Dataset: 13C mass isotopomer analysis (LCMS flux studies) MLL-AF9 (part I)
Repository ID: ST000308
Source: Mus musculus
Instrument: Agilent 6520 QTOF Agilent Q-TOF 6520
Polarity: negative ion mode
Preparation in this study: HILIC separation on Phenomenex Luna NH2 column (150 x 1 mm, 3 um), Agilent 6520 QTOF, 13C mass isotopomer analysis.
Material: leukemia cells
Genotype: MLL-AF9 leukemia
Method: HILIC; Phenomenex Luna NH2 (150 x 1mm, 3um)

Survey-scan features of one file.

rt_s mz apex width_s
641 159.844 1.7e3 40
642 308.122 1.6e3 20
643 210.933 3.7e3 14
644 236.077 2.8e3 17
644 285.097 1.5e3 38
644 317.096 1.5e3 11
644 294.108 1.4e3 26
644 864.579 1.3e3 9
644 271.154 1.3e3 96
645 445.224 1.3e3 6
647 307.113 4.4e3 29
647 207.068 2.1e3 121
648 445.219 1.3e3 10
649 175.046 4.4e3 7
649 195.033 1.6e3 35
650 399.052 2.5e3 46
650 837.535 1.7e3 48
650 772.510 1.7e3 38
650 161.054 1.5e3 23
651 864.556 1.4e3 100
652 757.914 1.6e3 22
652 415.178 1.3e3 51
653 777.403 1.3e3 22
654 775.902 2.6e3 24
655 758.421 1.6e3 18
656 261.056 2.4e3 62
656 356.994 1.3e3 39
656 389.120 1.2e3 14
658 822.553 1.3e3 11
660 175.042 4.4e3 186
660 248.042 1.9e3 23
660 877.443 1.6e3 35
661 330.083 1.5e3 4
662 838.512 1.6e3 54
663 432.117 1.8e3 16
665 271.098 1.5e3 24
665 285.099 1.4e3 39
667 150.885 2.4e3 45
667 303.001 1.4e3 21
669 171.006 1.6e3 13
669 330.080 1.5e3 47
669 391.287 1.4e3 24
669 328.755 1.4e3 27
671 246.048 2.2e3 19
671 638.210 1.3e3 50
674 904.272 2.0e3 19
674 118.969 1.4e3 35
675 92.928 4.0e3 43
675 152.883 2.9e3 39
675 162.838 1.9e3 93
676 266.803 3.7e3 39
677 380.256 4.1e3 13
677 326.758 1.7e3 30
678 116.972 3.5e3 28
678 438.212 1.4e3 7
679 268.799 6.2e3 40
679 197.806 1.5e3 31
679 272.793 1.4e3 40
680 94.925 3.1e3 44
681 299.011 1.3e3 35
682 270.797 4.1e3 37
682 142.019 1.6e3 47
682 210.841 1.4e3 40
683 334.125 4.6e3 13
688 248.044 1.4e3 22
690 161.055 1.9e3 12
691 116.971 2.7e3 21
692 210.967 1.4e3 9
693 131.043 1.3e3 6
694 165.039 4.3e3 11
694 391.287 1.4e3 30
695 333.137 1.5e3 10
695 168.912 1.3e3 44
697 465.147 2.0e3 12
698 392.164 1.4e3 8
699 327.033 2.4e3 30
699 480.183 1.4e3 10
699 349.017 1.4e3 9
699 305.003 1.4e3 7
700 303.000 3.6e3 8
700 171.005 3.0e3 8
700 326.034 1.7e3 57
701 191.066 5.3e3 8
701 152.995 2.0e3 9
701 426.992 1.4e3 8
701 772.510 1.3e3 18
702 792.567 1.9e3 192
702 289.056 1.3e3 8
702 317.100 1.2e3 7
703 287.910 1.7e3 23
704 234.922 3.2e3 133
704 232.093 3.0e3 8
704 233.077 2.7e3 9
704 292.889 2.3e3 82
704 214.913 2.3e3 100
704 196.903 2.0e3 74
704 218.078 1.6e3 9
704 235.180 1.4e3 125
704 765.536 1.3e3 46
705 288.908 3.9e3 115
705 179.055 3.6e3 10
705 234.923 3.3e3 17
705 259.102 1.4e3 9
706 299.021 5.0e3 10
706 198.953 2.1e3 155
706 310.903 2.1e3 16
706 364.888 2.0e3 30
706 259.105 1.6e3 9
707 233.923 3.6e3 136
707 219.061 1.5e3 6
708 433.192 1.4e3 7
709 332.915 3.8e3 125
709 260.918 3.0e3 88
709 331.918 2.2e3 125
710 1066.323 3.3e3 18
710 669.457 2.8e3 16
711 550.645 3.0e3 13
711 551.156 1.3e3 20
712 579.078 1.5e3 97
713 551.646 2.4e3 15
715 818.588 2.9e3 178
716 655.440 1.2e3 15
718 748.526 1.7e3 128
719 329.921 2.1e3 130
719 411.131 1.5e3 10
721 819.592 1.7e3 168
723 328.060 2.9e3 8
723 299.019 1.8e3 11
723 391.286 1.3e3 25
724 465.147 1.9e3 18
724 406.158 1.4e3 40
724 772.510 1.3e3 11
724 741.526 1.3e3 85
725 327.039 2.1e3 14
727 445.138 1.3e3 13
731 794.547 6.0e3 159
732 507.208 1.8e3 14
733 507.202 1.8e3 9
733 329.092 1.8e3 50
734 797.547 1.3e3 19
736 274.051 2.7e3 91
737 452.167 2.3e3 9
737 806.561 1.5e3 9
738 248.043 1.6e3 58
738 310.902 1.5e3 24
738 744.551 1.3e3 122
738 797.548 1.3e3 51
739 324.091 4.6e3 8
739 788.536 1.5e3 97
740 257.923 5.2e3 135
740 259.920 4.5e3 135
740 324.093 4.5e3 9
741 495.184 1.3e3 8
742 260.918 3.2e3 43
742 288.059 2.7e3 9
742 470.251 1.4e3 12
742 285.091 1.4e3 8
742 289.064 1.3e3 10
742 673.227 1.3e3 11
742 316.062 1.2e3 54
743 111.019 5.4e3 9
744 327.029 2.3e3 6
744 331.101 1.8e3 76
744 806.568 1.3e3 39
745 148.862 2.4e3 47
745 465.150 1.9e3 20
745 356.992 1.7e3 64
745 391.287 1.4e3 41
747 347.089 1.9e3 84
748 261.054 1.5e3 14
749 768.532 3.5e3 204
749 209.933 1.5e3 81
749 89.024 1.4e3 7
749 342.059 1.4e3 9
750 306.078 2.3e3 10
751 274.140 3.8e3 12
751 113.024 1.8e3 10
751 330.080 1.5e3 61
751 585.362 1.5e3 12
751 131.035 1.3e3 8
752 337.895 1.6e3 16
752 529.172 1.5e3 21
753 981.020 1.9e3 277
753 487.278 1.4e3 50
754 209.079 2.5e3 38
755 195.810 1.3e3 82
756 194.954 1.3e3 70
757 96.020 3.8e3 8
758 335.049 1.7e3 7
759 69.009 1.9e3 8
762 311.910 2.1e3 80
762 317.096 1.5e3 69
762 501.265 1.2e3 27
763 276.930 3.5e3 123
764 192.957 3.3e3 122
764 465.146 1.9e3 17
764 261.056 1.3e3 11
764 445.134 1.3e3 18
765 796.543 2.8e3 194
765 159.844 2.8e3 64
